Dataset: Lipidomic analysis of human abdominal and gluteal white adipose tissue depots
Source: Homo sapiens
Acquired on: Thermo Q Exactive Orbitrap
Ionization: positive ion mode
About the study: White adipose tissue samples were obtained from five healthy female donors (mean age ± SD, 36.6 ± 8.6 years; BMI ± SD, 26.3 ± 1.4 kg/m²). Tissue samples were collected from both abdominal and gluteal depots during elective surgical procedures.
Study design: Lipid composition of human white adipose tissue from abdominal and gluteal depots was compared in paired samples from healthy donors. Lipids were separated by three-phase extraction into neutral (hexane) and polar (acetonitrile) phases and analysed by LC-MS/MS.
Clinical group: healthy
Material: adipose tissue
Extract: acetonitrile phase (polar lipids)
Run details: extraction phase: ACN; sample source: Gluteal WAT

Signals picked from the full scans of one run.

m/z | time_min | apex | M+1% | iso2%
389.5891 | 7.98 | 5.8e4 | - | -
363.3112 | 7.98 | 5.3e4 | - | -
385.2355 | 7.98 | 5.3e4 | - | -
491.3761 | 7.98 | 4.2e4 | - | -
808.5143 | 8.03 | 2.4e5 | - | -
513.3899 | 8.03 | 5.7e4 | - | -
291.1951 | 8.03 | 4.6e4 | - | -
661.3732 | 8.03 | 4.2e4 | - | -
351.1001 | 8.07 | 1.5e5 | - | -
337.2358 | 8.07 | 5.6e4 | - | -
854.5708 | 8.11 | 2.2e5 | 54 | -
545.3830 | 8.11 | 1.3e5 | - | -
512.3857 | 8.11 | 8.1e4 | - | -
802.5966 | 8.11 | 8.0e4 | - | -
911.6601 | 8.11 | 6.9e4 | - | -
516.3924 | 8.11 | 6.2e4 | - | -
561.3652 | 8.11 | 5.1e4 | - | -
929.5145 | 8.16 | 5.5e5 | 48 | -
355.2848 | 8.16 | 5.4e5 | 20 | -
599.5049 | 8.16 | 5.2e5 | - | -
859.5347 | 8.16 | 4.5e5 | - | -
530.4427 | 8.16 | 3.2e5 | 29 | -
903.5011 | 8.16 | 3.0e5 | - | -
997.5019 | 8.16 | 1.7e5 | - | -
372.1367 | 8.16 | 1.0e5 | - | -
568.4588 | 8.16 | 9.6e4 | - | -
558.4740 | 8.16 | 7.1e4 | - | -
328.2570 | 8.16 | 6.5e4 | - | -
308.2802 | 8.16 | 6.3e4 | - | -
666.4540 | 8.16 | 5.7e4 | - | -
850.2527 | 8.20 | 5.8e5 | 71 | 60
686.1831 | 8.20 | 1.2e5 | - | -
414.1837 | 8.20 | 1.2e5 | - | -
623.4540 | 8.20 | 6.8e4 | - | -
417.3781 | 8.20 | 5.9e4 | - | -
315.2539 | 8.20 | 5.1e4 | - | -
688.5231 | 8.20 | 4.5e4 | - | -
683.3686 | 8.20 | 4.4e4 | - | -
762.5446 | 8.25 | 1.1e5 | - | -
834.5299 | 8.25 | 9.9e4 | 67 | -
734.4983 | 8.29 | 4.3e5 | 43 | -
766.5408 | 8.29 | 1.0e5 | - | -
475.3794 | 8.29 | 8.8e4 | - | -
654.2485 | 8.29 | 7.8e4 | - | -
355.0705 | 8.29 | 7.5e4 | - | -
784.5141 | 8.34 | 3.3e5 | - | -
467.3177 | 8.34 | 2.9e5 | - | -
462.3626 | 8.34 | 2.4e5 | - | -
879.5774 | 8.34 | 1.6e5 | - | -
497.3616 | 8.34 | 1.2e5 | 38 | -
445.3358 | 8.34 | 1.0e5 | - | -
601.5222 | 8.34 | 9.4e4 | - | -
453.3440 | 8.34 | 4.8e4 | - | -
810.5292 | 8.38 | 3.4e5 | - | -
852.5575 | 8.38 | 1.4e5 | - | -
295.2124 | 8.38 | 5.5e4 | - | -
647.3848 | 8.38 | 4.8e4 | - | -
298.2462 | 8.38 | 4.7e4 | - | -
546.4893 | 8.42 | 2.2e5 | 38 | -
765.5146 | 8.42 | 1.3e5 | - | -
342.3738 | 8.42 | 7.2e4 | - | -
257.1369 | 8.42 | 6.6e4 | - | -
494.3543 | 8.42 | 5.5e4 | - | -
431.2380 | 8.42 | 4.8e4 | - | -
269.1753 | 8.42 | 4.5e4 | - | -
569.3646 | 8.47 | 3.0e5 | 32 | -
726.5052 | 8.47 | 2.6e5 | 41 | -
776.5210 | 8.47 | 1.2e5 | - | -
776.5799 | 8.47 | 8.7e4 | - | -
576.4668 | 8.51 | 4.4e5 | 38 | -
782.4974 | 8.51 | 3.5e5 | 52 | -
802.5369 | 8.51 | 3.0e5 | 51 | -
753.5247 | 8.51 | 2.7e5 | - | -
856.5866 | 8.51 | 1.6e5 | - | -
742.5391 | 8.51 | 1.5e5 | 50 | -
859.5168 | 8.51 | 9.9e4 | - | -
322.1863 | 8.51 | 7.8e4 | - | -
832.5130 | 8.51 | 5.8e4 | - | -
514.3773 | 8.51 | 4.9e4 | - | -
504.3212 | 8.51 | 4.4e4 | - | -
569.3859 | 8.56 | 4.0e5 | 34 | -
978.8348 | 8.56 | 3.4e5 | 76 | -
971.7323 | 8.56 | 3.4e5 | 63 | -
564.4303 | 8.56 | 2.4e5 | - | -
791.5294 | 8.56 | 1.9e5 | - | -
811.5321 | 8.56 | 1.7e5 | - | -
804.4772 | 8.56 | 1.6e5 | - | -
585.3596 | 8.56 | 1.1e5 | - | -
445.3684 | 8.56 | 1.0e5 | - | -
592.4615 | 8.56 | 8.9e4 | - | -
268.1994 | 8.60 | 5.8e4 | - | -
270.3161 | 8.60 | 4.9e4 | - | -
285.2987 | 8.60 | 4.7e4 | - | -
384.7726 | 8.65 | 6.0e4 | - | -
733.5486 | 8.69 | 2.3e5 | - | -
820.5099 | 8.69 | 9.3e4 | - | -
764.5610 | 8.69 | 7.4e4 | - | -
730.4715 | 8.69 | 6.7e4 | - | -
874.5562 | 8.69 | 5.9e4 | - | -
502.4109 | 8.69 | 4.6e4 | - | -
